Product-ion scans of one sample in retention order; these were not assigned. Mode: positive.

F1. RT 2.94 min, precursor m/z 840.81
- 606.9772[15]
- 551.0151[19]
- 550.0202[23]
- 549.0180[100]
- 548.6099[14]
- 546.6119[9]
- 491.0615[27]
- 490.6516[23]
- 488.6540[14]
- 434.6894[13]
- 432.6936[32]
- 430.6958[32]
- 374.7318[14]
- 372.7375[15]
- 314.7791[10]
- 258.8172[10]
- 256.8204[24]
- 254.8239[17]

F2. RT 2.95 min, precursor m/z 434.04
- 303.0946[15]
- 302.0917[74]
- 258.8173[23]
- 258.1020[22]
- 256.8202[23]
- 249.0289[26]
- 248.0812[32]
- 230.0709[9]
- 206.0471[10]
- 205.0394[20]
- 200.8589[20]
- 198.8619[42]
- 196.8649[21]
- 187.0526[20]
- 140.9033[11]
- 82.9454[49]
- 80.9484[100]
- 72.0814[11]

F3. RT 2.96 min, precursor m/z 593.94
- 491.9948[16]
- 435.0381[19]
- 434.0355[100]
- 433.9505[7]
- 432.0399[4]
- 406.0047[22]
- 404.0267[4]
- 390.0434[15]
- 378.9918[4]
- 375.9929[31]
- 354.9482[4]
- 347.0286[15]
- 319.9795[12]
- 318.0225[7]
- 204.0602[9]
- 160.0343[10]
- 132.0034[4]
- 80.9482[9]

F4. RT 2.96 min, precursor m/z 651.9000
- 491.9946[20]
- 435.0404[17]
- 434.0359[100]
- 433.9529[14]
- 432.0391[4]
- 406.0038[18]
- 390.0464[11]
- 377.9376[5]
- 375.9924[23]
- 354.9500[15]
- 347.0281[5]
- 258.8170[17]
- 256.8206[13]
- 204.0606[4]
- 198.8619[4]
- 160.0344[4]
- 122.0813[13]
- 80.9485[17]

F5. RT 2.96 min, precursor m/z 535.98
- 435.0380[18]
- 434.0353[100]
- 406.0043[31]
- 390.0461[23]
- 377.9378[14]
- 376.9958[9]
- 375.9935[65]
- 354.9479[10]
- 353.0397[9]
- 347.0276[29]
- 332.0043[8]
- 319.9799[32]
- 318.0242[9]
- 310.9598[8]
- 204.0598[11]
- 160.0346[19]
- 132.0032[15]
- 80.9483[12]

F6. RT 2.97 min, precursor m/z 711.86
- 492.9940[6]
- 491.9942[24]
- 435.0374[28]
- 434.0361[100]
- 406.0050[12]
- 390.0424[7]
- 375.9932[24]
- 347.0273[7]
- 336.7259[6]
- 319.9807[9]
- 256.8195[9]
- 254.8243[6]
- 198.8624[8]
- 80.9483[25]
- 73.9433[5]
- 67.0232[5]

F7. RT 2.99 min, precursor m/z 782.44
- 549.0184[43]
- 548.6113[26]
- 491.0593[25]
- 490.6518[61]
- 488.6546[35]
- 434.6898[32]
- 432.6929[100]
- 430.6961[84]
- 374.7341[58]
- 372.7374[64]
- 316.7757[25]
- 314.7788[42]
- 312.7813[21]
- 258.8172[46]
- 256.8202[93]
- 254.8232[55]
- 198.8618[35]
- 196.8649[26]

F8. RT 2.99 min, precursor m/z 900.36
- 608.5672[22]
- 606.5697[19]
- 551.0154[22]
- 550.6082[45]
- 549.0167[45]
- 548.6106[54]
- 490.6523[64]
- 488.6540[33]
- 434.6896[51]
- 432.6926[100]
- 430.6957[64]
- 374.7333[35]
- 372.7378[33]
- 316.7753[25]
- 314.7784[21]
- 258.8172[28]
- 256.8200[46]
- 254.8239[24]

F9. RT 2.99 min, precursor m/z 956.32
- 666.5223[26]
- 664.5284[44]
- 608.5669[28]
- 606.5698[55]
- 604.5696[26]
- 550.6078[51]
- 549.0175[47]
- 548.6109[99]
- 546.6143[69]
- 490.6519[65]
- 488.6550[63]
- 432.6931[79]
- 430.6961[100]
- 428.6996[33]
- 374.7335[26]
- 372.7376[37]
- 256.8199[55]
- 254.8232[36]

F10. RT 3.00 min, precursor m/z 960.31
- 668.5174[39]
- 666.5230[39]
- 610.5633[30]
- 608.5652[47]
- 606.5662[34]
- 552.6056[49]
- 550.6082[98]
- 549.0177[42]
- 548.6096[86]
- 546.6152[28]
- 490.6507[84]
- 488.6561[25]
- 434.6899[91]
- 432.6923[100]
- 430.6957[55]
- 374.7341[51]
- 258.8170[42]
- 256.8204[49]

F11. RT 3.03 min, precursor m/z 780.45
- 549.0182[29]
- 548.6103[23]
- 546.6135[20]
- 490.6514[60]
- 488.6546[53]
- 432.6929[66]
- 430.6963[100]
- 428.6997[35]
- 374.7343[51]
- 372.7375[72]
- 370.7403[31]
- 314.7787[38]
- 312.7815[23]
- 258.8173[40]
- 256.8202[95]
- 254.8233[76]
- 198.8617[28]
- 196.8648[31]

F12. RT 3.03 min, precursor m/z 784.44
- 551.0173[18]
- 550.6073[25]
- 549.0179[28]
- 491.0610[26]
- 490.6520[47]
- 434.6903[67]
- 432.6935[100]
- 430.6965[46]
- 376.7321[28]
- 374.7343[61]
- 372.7375[40]
- 316.7759[33]
- 314.7785[31]
- 260.8137[18]
- 258.8176[64]
- 256.8205[79]
- 254.8232[26]
- 198.8621[28]

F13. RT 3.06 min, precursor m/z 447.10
- 447.0953[100]
- 411.0726[5]
- 403.1057[3]
- 389.0889[5]
- 358.1042[3]
- 357.1002[16]
- 345.1016[3]
- 272.7941[3]
- 258.8161[1]
- 214.8355[1]
- 212.8380[1]
- 200.8593[1]
- 98.9193[13]
- 96.9222[49]
- 82.9453[5]
- 80.9484[8]

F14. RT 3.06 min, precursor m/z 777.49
- 548.6111[19]
- 546.6118[24]
- 490.6523[61]
- 488.6548[66]
- 486.6572[33]
- 434.6909[33]
- 432.6930[51]
- 430.6960[93]
- 428.7001[62]
- 374.7338[50]
- 372.7372[85]
- 370.7409[54]
- 314.7787[22]
- 312.7821[27]
- 258.8174[33]
- 256.8200[96]
- 254.8230[100]
- 196.8646[37]

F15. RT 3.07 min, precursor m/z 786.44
- 552.6035[21]
- 551.0181[26]
- 491.0615[21]
- 490.6523[29]
- 436.6872[48]
- 434.6896[100]
- 432.6932[94]
- 430.6964[34]
- 376.7311[53]
- 374.7336[61]
- 372.7373[30]
- 316.7762[45]
- 314.7782[31]
- 260.8140[27]
- 258.8175[89]
- 256.8202[89]
- 200.8589[23]
- 198.8619[36]

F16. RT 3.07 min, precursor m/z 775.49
- 550.6068[25]
- 548.6132[30]
- 490.6515[73]
- 488.6543[66]
- 486.6582[37]
- 434.6910[48]
- 432.6922[69]
- 430.6963[71]
- 428.7000[43]
- 374.7330[34]
- 372.7370[71]
- 370.7404[54]
- 314.7791[25]
- 312.7814[24]
- 258.8169[26]
- 256.8202[95]
- 254.8232[100]
- 196.8649[25]

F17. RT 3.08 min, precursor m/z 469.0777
- 469.0771[100]
- 425.0864[11]
- 412.0775[2]
- 411.0722[19]
- 374.1873[2]
- 254.8223[2]
- 196.8640[6]
- 184.1236[2]
- 164.8953[2]
- 138.9073[2]
- 122.0808[12]
- 80.9483[19]
- 72.0814[2]

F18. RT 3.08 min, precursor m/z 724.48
- 551.0140[19]
- 550.0211[11]
- 549.0184[57]
- 491.0594[37]
- 434.6902[13]
- 432.6944[15]
- 430.6950[16]
- 376.7311[6]
- 374.7348[24]
- 372.7380[30]
- 370.7386[11]
- 316.7763[12]
- 314.7795[17]
- 258.8171[46]
- 256.8201[100]
- 254.8230[65]
- 198.8622[28]
- 196.8645[23]

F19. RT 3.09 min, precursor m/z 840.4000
- 550.6099[23]
- 549.0188[93]
- 548.6115[43]
- 546.6146[28]
- 492.6536[24]
- 491.0631[35]
- 488.6551[54]
- 434.6917[25]
- 432.6934[100]
- 430.6964[95]
- 428.7013[29]
- 374.7334[43]
- 372.7376[51]
- 314.7805[35]
- 258.8185[25]
- 256.8201[66]
- 254.8238[41]
- 196.8657[26]

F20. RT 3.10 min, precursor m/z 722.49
- 549.0176[69]
- 491.0572[27]
- 434.6920[20]
- 432.6927[29]
- 430.6953[22]
- 376.7322[6]
- 374.7354[26]
- 372.7380[41]
- 370.7422[17]
- 316.7772[19]
- 314.7788[26]
- 312.7820[17]
- 258.8172[29]
- 256.8204[100]
- 254.8229[89]
- 198.8620[34]
- 196.8647[32]
- 138.9066[8]

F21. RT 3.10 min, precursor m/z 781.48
- 549.0187[21]
- 548.6104[25]
- 490.6513[57]
- 488.6548[45]
- 434.6899[31]
- 432.6931[100]
- 430.6962[93]
- 428.7008[22]
- 374.7345[60]
- 372.7375[71]
- 316.7757[21]
- 314.7788[40]
- 312.7820[21]
- 258.8175[41]
- 256.8201[100]
- 254.8231[62]
- 198.8620[27]
- 196.8649[28]

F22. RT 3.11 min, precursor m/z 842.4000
- 550.6077[49]
- 549.0174[65]
- 548.6086[40]
- 492.6506[46]
- 491.0604[26]
- 490.6523[73]
- 488.6544[24]
- 434.6920[55]
- 432.6936[100]
- 430.6963[60]
- 376.7350[24]
- 374.7328[46]
- 372.7385[40]
- 314.7792[28]
- 258.8173[40]
- 256.8205[76]
- 254.8240[29]
- 198.8623[26]

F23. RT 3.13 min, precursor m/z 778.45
- 550.6097[21]
- 548.6101[20]
- 490.6513[66]
- 488.6549[51]
- 434.6899[34]
- 432.6934[59]
- 430.6960[74]
- 428.7010[36]
- 376.7310[21]
- 374.7344[61]
- 372.7374[75]
- 370.7414[31]
- 314.7783[23]
- 312.7812[21]
- 258.8172[49]
- 256.8203[100]
- 254.8234[70]
- 196.8648[26]

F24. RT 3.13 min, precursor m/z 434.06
- 303.0939[3]
- 302.0918[16]
- 260.8134[3]
- 258.8172[22]
- 258.1019[4]
- 256.8202[24]
- 254.8233[8]
- 249.0288[5]
- 248.0813[8]
- 205.0394[4]
- 200.8589[21]
- 198.8619[45]
- 196.8649[21]
- 187.0524[4]
- 140.9034[11]
- 138.9063[8]
- 82.9454[53]
- 80.9484[100]

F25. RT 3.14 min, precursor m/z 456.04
- 369.0667[19]
- 368.0632[100]
- 340.0322[26]
- 324.0727[17]
- 313.0217[14]
- 309.0496[20]
- 296.9908[14]
- 282.8348[14]
- 281.0556[23]
- 280.8373[25]
- 280.0114[16]
- 254.0080[78]
- 252.9993[18]
- 237.0054[61]
- 222.9897[44]
- 222.8786[55]
- 164.9195[16]
- 96.9222[16]

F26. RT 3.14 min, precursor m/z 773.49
- 550.6067[41]
- 548.6102[37]
- 546.6130[22]
- 490.6509[38]
- 488.6546[56]
- 486.6571[20]
- 434.6900[44]
- 432.6932[100]
- 430.6958[73]
- 428.6982[28]
- 374.7335[18]
- 372.7372[51]
- 370.7398[33]
- 314.7787[25]
- 258.8170[17]
- 256.8199[54]
- 254.8230[61]
- 196.8647[18]

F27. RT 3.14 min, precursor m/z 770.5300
- 606.5698[23]
- 548.6105[37]
- 546.6118[46]
- 490.6503[46]
- 488.6543[49]
- 486.6554[34]
- 434.0360[33]
- 432.6929[50]
- 430.6960[100]
- 428.6996[54]
- 374.7340[30]
- 372.7379[39]
- 370.7397[29]
- 314.7784[23]
- 258.8177[27]
- 256.8199[43]
- 254.8230[53]
- 196.8658[20]

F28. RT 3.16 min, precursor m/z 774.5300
- 550.6050[23]
- 548.6105[39]
- 546.6147[29]
- 490.6517[61]
- 488.6546[95]
- 486.6576[27]
- 434.6897[36]
- 432.6931[76]
- 430.6954[95]
- 428.6981[33]
- 374.7341[36]
- 372.7368[79]
- 370.7398[49]
- 314.7778[20]
- 258.8170[25]
- 256.8201[97]
- 254.8230[100]
- 198.8622[19]

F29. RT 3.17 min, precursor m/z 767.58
- 606.5680[34]
- 552.6080[39]
- 546.6131[48]
- 544.6158[26]
- 490.6518[100]
- 488.6532[83]
- 486.6579[28]
- 432.6935[27]
- 430.6955[89]
- 428.6998[80]
- 374.7329[48]
- 372.7380[52]
- 370.7410[33]
- 314.7802[22]
- 258.8176[33]
- 256.8201[71]
- 254.8228[58]
- 196.8652[32]

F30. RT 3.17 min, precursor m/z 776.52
- 550.6060[21]
- 548.6124[24]
- 490.6514[81]
- 488.6549[62]
- 486.6584[18]
- 434.6903[38]
- 432.6927[63]
- 430.6961[52]
- 428.6998[27]
- 374.7351[59]
- 372.7374[84]
- 370.7406[31]
- 314.7784[19]
- 258.8174[31]
- 256.8201[100]
- 254.8231[80]
- 198.8620[17]
- 196.8648[17]

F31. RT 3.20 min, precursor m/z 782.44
- 550.6066[17]
- 549.0190[39]
- 490.6512[55]
- 488.6524[15]
- 434.6889[50]
- 432.6931[97]
- 430.6969[65]
- 376.7311[23]
- 374.7340[60]
- 372.7368[58]
- 370.7398[20]
- 314.7785[54]
- 260.8145[16]
- 258.8177[58]
- 256.8204[100]
- 254.8233[46]
- 198.8621[22]
- 196.8643[16]

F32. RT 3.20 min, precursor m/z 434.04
- 303.0948[14]
- 302.0919[83]
- 258.8174[22]
- 258.1022[22]
- 256.8204[23]
- 249.0292[27]
- 248.0812[34]
- 230.0706[9]
- 206.0470[11]
- 205.0393[21]
- 200.8590[18]
- 198.8619[39]
- 196.8651[22]
- 187.0527[21]
- 140.9034[10]
- 82.9454[49]
- 80.9484[100]
- 72.0814[13]

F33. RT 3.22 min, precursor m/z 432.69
- 302.0919[100]
- 287.0689[11]
- 258.8178[9]
- 258.1019[21]
- 256.8204[20]
- 254.8239[8]
- 249.0289[27]
- 248.0813[41]
- 207.0190[8]
- 206.0472[10]
- 205.0395[22]
- 200.8590[8]
- 198.8620[28]
- 196.8655[18]
- 187.0527[18]
- 82.9454[22]
- 80.9484[66]
- 72.0815[12]

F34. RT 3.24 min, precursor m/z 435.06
- 303.0941[20]
- 302.0918[100]
- 287.0670[12]
- 258.8175[12]
- 258.1018[27]
- 256.8205[11]
- 249.0289[33]
- 248.0814[48]
- 230.0703[10]
- 206.0468[15]
- 205.0395[25]
- 200.8591[10]
- 198.8617[20]
- 187.0529[26]
- 158.9975[11]
- 82.9453[24]
- 80.9484[40]
- 72.0815[17]

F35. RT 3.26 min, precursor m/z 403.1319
- 403.1316[100]
- 359.1386[2]
- 346.1302[2]
- 345.1264[12]
- 313.1366[1]
- 301.1360[1]
- 299.1208[1]
- 244.0805[1]
- 200.0527[1]
- 70.0658[1]

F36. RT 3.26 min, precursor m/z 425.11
- 425.1136[100]
- 367.1569[2]
- 367.1064[3]
- 335.1183[3]
- 308.7625[8]
- 283.8128[2]
- 226.1451[2]
- 80.9483[19]

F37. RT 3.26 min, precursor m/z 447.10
- 447.0943[100]
- 357.1014[25]
- 336.0901[6]
- 96.9222[21]
- 94.8620[6]
- 80.9484[6]

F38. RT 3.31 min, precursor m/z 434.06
- 303.0948[15]
- 302.0919[100]
- 287.0691[10]
- 274.0602[10]
- 258.1015[25]
- 249.0291[34]
- 248.0812[45]
- 231.0185[6]
- 230.0716[9]
- 215.0609[8]
- 207.0182[11]
- 206.0470[14]
- 205.0633[8]
- 205.0394[24]
- 187.0526[26]
- 158.9975[12]
- 80.9484[16]
- 72.0815[18]

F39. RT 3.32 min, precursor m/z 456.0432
- 368.0643[62]
- 340.0334[22]
- 338.0515[18]
- 324.0751[9]
- 313.0229[11]
- 296.9899[9]
- 284.9907[25]
- 281.0558[23]
- 280.0121[11]
- 269.0322[7]
- 254.0082[100]
- 253.0000[22]
- 252.0543[7]
- 237.0052[60]
- 227.9919[22]
- 222.9903[52]
- 222.8787[8]
- 195.9668[10]

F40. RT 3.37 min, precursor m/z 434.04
- 303.0949[16]
- 302.0917[100]
- 287.0688[11]
- 274.0591[8]
- 258.1022[26]
- 249.0292[34]
- 248.0812[48]
- 231.0191[9]
- 230.0696[9]
- 215.0600[8]
- 207.0188[13]
- 206.0468[13]
- 205.0630[9]
- 205.0395[26]
- 187.0524[27]
- 158.9978[8]
- 80.9484[6]
- 72.0815[18]

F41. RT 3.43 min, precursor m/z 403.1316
- 403.1313[100]
- 359.1414[2]
- 346.1287[2]
- 345.1261[11]
- 313.1367[2]
- 301.1366[1]
- 299.1192[1]
- 244.0784[1]
- 200.0532[1]

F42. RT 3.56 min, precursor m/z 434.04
- 303.0948[20]
- 302.0918[100]
- 287.0681[11]
- 274.0598[10]
- 258.1022[25]
- 249.0829[6]
- 249.0291[35]
- 248.0813[45]
- 230.0705[10]
- 214.0403[5]
- 207.0186[9]
- 206.0476[11]
- 205.0628[7]
- 205.0395[24]
- 187.0526[27]
- 162.9926[5]
- 158.9976[9]
- 72.0814[14]

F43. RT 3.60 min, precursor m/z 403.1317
- 403.1315[100]
- 359.1421[2]
- 346.1291[2]
- 345.1260[12]
- 315.1500[1]
- 313.1365[2]
- 301.1359[1]
- 299.1209[1]
- 244.0787[1]
- 200.0527[1]
- 70.0658[1]

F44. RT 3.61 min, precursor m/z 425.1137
- 425.1133[100]
- 367.1082[10]
- 335.1162[9]
- 306.8518[5]
- 248.1592[2]
- 222.0321[2]
- 181.8365[3]
- 164.9197[3]
- 103.9814[2]
- 92.1073[4]
- 80.9483[3]
- 53.9549[2]

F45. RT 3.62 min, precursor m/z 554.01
- 369.0652[9]
- 368.0642[100]
- 302.0913[22]
- 254.0076[20]
- 237.0061[6]
- 222.9901[9]
- 107.1374[5]

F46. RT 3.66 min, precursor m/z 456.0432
- 368.0644[32]
- 340.0332[15]
- 281.0542[12]
- 280.0104[11]
- 254.0078[100]
- 253.0006[26]
- 237.0045[53]
- 227.9926[16]
- 222.9912[52]
- 124.8762[7]

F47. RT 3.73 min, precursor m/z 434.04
- 303.0946[18]
- 302.0920[100]
- 287.0681[10]
- 274.0625[8]
- 258.1020[26]
- 249.0855[7]
- 249.0293[36]
- 248.0814[57]
- 244.0511[6]
- 231.0186[9]
- 230.0716[11]
- 207.0187[10]
- 206.0476[14]
- 205.0636[6]
- 205.0402[29]
- 187.0525[27]
- 158.9982[8]
- 72.0815[17]

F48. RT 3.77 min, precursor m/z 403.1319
- 403.1317[100]
- 359.1421[2]
- 346.1285[1]
- 345.1261[11]
- 315.1515[1]
- 313.1366[1]
- 301.1350[1]
- 299.1202[1]
- 244.0790[1]
- 200.0524[1]
- 70.0658[1]

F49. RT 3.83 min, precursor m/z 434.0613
- 303.0947[12]
- 302.0919[100]
- 287.0684[22]
- 274.0608[11]
- 258.1024[29]
- 249.0290[54]
- 248.0814[54]
- 230.0710[13]
- 214.0390[12]
- 207.0189[16]
- 206.0464[28]
- 205.0627[14]
- 205.0393[48]
- 187.0526[49]
- 162.9928[14]
- 158.9975[21]
- 72.0814[27]
- 58.0659[65]

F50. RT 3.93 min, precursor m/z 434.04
- 303.0944[16]
- 302.0917[100]
- 287.0683[10]
- 274.0602[8]
- 258.1020[25]
- 249.0289[31]
- 248.0813[42]
- 231.0185[7]
- 230.0708[10]
- 215.0600[7]
- 214.0397[5]
- 207.0185[10]
- 206.0470[12]
- 205.0626[6]
- 205.0394[26]
- 187.0526[25]
- 158.9975[8]
- 72.0814[15]

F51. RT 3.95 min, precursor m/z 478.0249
- 434.0366[24]
- 406.0094[15]
- 375.9947[12]
- 347.0281[36]
- 333.0128[9]
- 319.9800[69]
- 318.9941[9]
- 318.0242[15]
- 302.0919[100]
- 301.9925[10]
- 295.0353[14]
- 249.0296[10]
- 248.0826[15]
- 204.0600[9]
- 160.0345[53]
- 146.0202[9]
- 132.0034[67]
- 92.0991[14]

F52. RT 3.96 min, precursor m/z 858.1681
- 425.1132[7]
- 404.1351[14]
- 403.1317[100]
- 381.1492[2]
- 359.1435[3]
- 315.1512[11]
- 302.0932[3]

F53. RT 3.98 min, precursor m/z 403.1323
- 403.1315[100]
- 359.1420[2]
- 346.1295[2]
- 345.1260[12]
- 315.1524[1]
- 313.1361[1]
- 301.1367[1]
- 299.1221[1]
- 244.0790[1]
- 200.0533[1]
- 70.0657[1]

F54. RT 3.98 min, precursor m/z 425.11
- 425.1134[100]
- 419.0965[47]
- 367.1086[4]
- 337.0869[1]
- 335.1180[6]
- 302.0917[21]
- 300.0964[2]
- 258.1026[3]
- 249.0288[2]
- 248.0811[4]
- 205.0390[2]
- 187.0525[2]
- 160.0602[9]
- 72.0814[2]

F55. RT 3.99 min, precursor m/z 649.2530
- 649.2527[100]
- 644.5032[2]
- 591.2502[4]
- 426.1055[2]
- 403.1300[3]
- 313.1358[7]
- 288.1227[3]
- 287.1213[23]
- 83.8873[2]

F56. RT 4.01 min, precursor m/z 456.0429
- 368.0634[43]
- 340.0329[18]
- 324.0734[12]
- 313.0206[16]
- 309.0504[16]
- 296.9900[14]
- 284.9900[14]
- 281.0556[22]
- 280.0112[18]
- 255.0111[10]
- 254.0081[100]
- 253.0001[16]
- 252.0519[11]
- 237.0054[54]
- 227.9928[16]
- 226.9849[14]
- 222.9900[50]
- 195.9666[10]

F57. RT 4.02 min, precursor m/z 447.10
- 447.0950[100]
- 403.1034[3]
- 389.0869[2]
- 357.0997[15]
- 349.2544[2]
- 345.0994[4]
- 131.9792[2]
- 108.8707[2]
- 92.0986[3]

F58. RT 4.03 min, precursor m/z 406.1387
- 406.1390[100]
- 361.1478[8]
- 348.1339[5]
- 347.1307[63]
- 346.1307[5]
- 345.1280[4]
- 303.1409[6]
- 302.3696[3]
- 246.0555[4]
- 200.0523[4]
- 166.0233[3]
- 163.0679[3]
- 160.0604[21]
- 115.9491[3]
- 108.0375[3]
- 92.1065[7]

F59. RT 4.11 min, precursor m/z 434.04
- 303.0950[19]
- 302.0918[100]
- 287.0690[9]
- 274.0605[8]
- 258.1024[25]
- 249.0292[32]
- 248.0814[48]
- 244.0509[6]
- 231.0184[7]
- 230.0705[7]
- 215.0616[6]
- 207.0186[10]
- 206.0473[13]
- 205.0631[7]
- 205.0394[25]
- 187.0528[26]
- 158.9971[7]
- 72.0814[18]

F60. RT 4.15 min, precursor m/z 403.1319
- 403.1315[100]
- 359.1428[2]
- 346.1289[2]
- 345.1259[11]
- 315.1505[1]
- 313.1371[2]
- 301.1362[1]
- 299.1215[1]
- 257.1461[1]
- 244.0791[1]
- 200.0529[1]
- 70.0658[1]

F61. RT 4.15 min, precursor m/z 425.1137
- 425.1135[100]
- 402.3356[3]
- 367.1091[12]
- 335.1183[13]

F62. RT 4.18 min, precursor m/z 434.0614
- 303.0952[16]
- 302.0918[100]
- 287.0679[17]
- 274.0623[11]
- 258.1023[30]
- 249.0291[47]
- 248.0814[68]
- 230.0703[15]
- 215.0605[12]
- 207.0186[22]
- 206.0473[26]
- 205.0632[15]
- 205.0401[52]
- 187.0528[51]
- 162.9932[11]
- 158.9973[15]
- 72.0815[31]
- 58.0659[65]

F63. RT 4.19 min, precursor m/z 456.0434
- 368.0655[48]
- 340.0349[10]
- 324.0754[9]
- 313.0240[7]
- 309.0514[11]
- 296.9901[11]
- 284.9910[31]
- 281.0579[28]
- 280.0112[13]
- 271.0132[8]
- 266.0324[8]
- 255.0097[7]
- 254.0080[100]
- 252.9996[9]
- 237.0061[52]
- 227.9939[28]
- 222.9898[47]
- 209.9832[7]

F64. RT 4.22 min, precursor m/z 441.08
- 441.0792[100]
- 186.0003[7]
- 161.8011[6]
- 80.9480[23]

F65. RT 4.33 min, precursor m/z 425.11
- 425.1136[100]
- 308.8395[4]
- 220.0470[4]
- 195.2004[4]
- 95.0264[5]
- 92.1060[10]
- 80.9484[10]

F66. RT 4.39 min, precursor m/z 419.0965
- 419.0974[100]
- 205.5713[5]
- 80.9484[21]
- 71.5094[4]
- 58.8455[4]

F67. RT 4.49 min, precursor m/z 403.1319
- 403.1316[100]
- 359.1407[2]
- 346.1288[1]
- 345.1262[11]
- 313.1373[1]
- 301.1363[1]
- 299.1219[1]
- 92.1069[1]
- 80.9484[1]

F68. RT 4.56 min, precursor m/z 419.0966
- 419.0972[100]
- 264.9612[10]
- 232.2743[9]
- 219.9784[7]
- 85.0318[7]
- 80.9487[29]
- 76.9469[7]
- 52.0501[7]

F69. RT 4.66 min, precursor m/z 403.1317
- 403.1316[100]
- 346.1304[1]
- 345.1262[13]
- 341.2866[1]
- 313.1362[1]
- 287.7580[1]
- 212.1630[1]
- 92.0994[1]
- 80.9481[1]

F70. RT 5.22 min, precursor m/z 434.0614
- 302.0922[100]
- 287.0681[9]
- 274.0598[6]
- 258.1026[18]
- 249.0294[35]
- 248.0809[52]
- 230.0703[16]
- 215.0585[7]
- 207.0190[8]
- 206.0465[26]
- 205.0612[14]
- 205.0394[47]
- 201.0073[9]
- 189.0082[6]
- 187.0529[39]
- 92.0991[7]
- 72.0813[22]
- 58.0659[46]

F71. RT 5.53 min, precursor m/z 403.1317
- 403.1320[100]
- 345.1256[12]
- 321.1950[2]
- 92.1055[4]
- 80.9482[3]

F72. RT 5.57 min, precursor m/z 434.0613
- 303.0947[12]
- 302.0917[100]
- 287.0693[25]
- 274.0589[9]
- 258.1027[29]
- 249.0275[49]
- 248.0818[68]
- 215.0602[11]
- 207.0187[36]
- 206.0465[31]
- 205.0613[26]
- 205.0395[60]
- 193.0395[10]
- 187.0526[53]
- 158.9977[10]
- 80.9484[16]
- 72.0815[42]
- 58.0660[77]

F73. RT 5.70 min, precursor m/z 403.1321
- 403.1316[100]
- 381.8452[2]
- 345.1255[11]
- 245.7314[2]
- 128.0797[2]
- 92.0995[4]
- 80.9484[2]

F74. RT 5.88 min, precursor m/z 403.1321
- 403.1312[100]
- 345.1251[10]
- 200.0536[3]
- 92.1067[5]
- 80.9486[5]

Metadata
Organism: Theonella swinhoei
Instrument: Q Exactive
Preparation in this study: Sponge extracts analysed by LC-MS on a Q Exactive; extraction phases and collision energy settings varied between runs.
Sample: material: sponge tissue
Data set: Theonella swinhoei (white chemotype)
Repository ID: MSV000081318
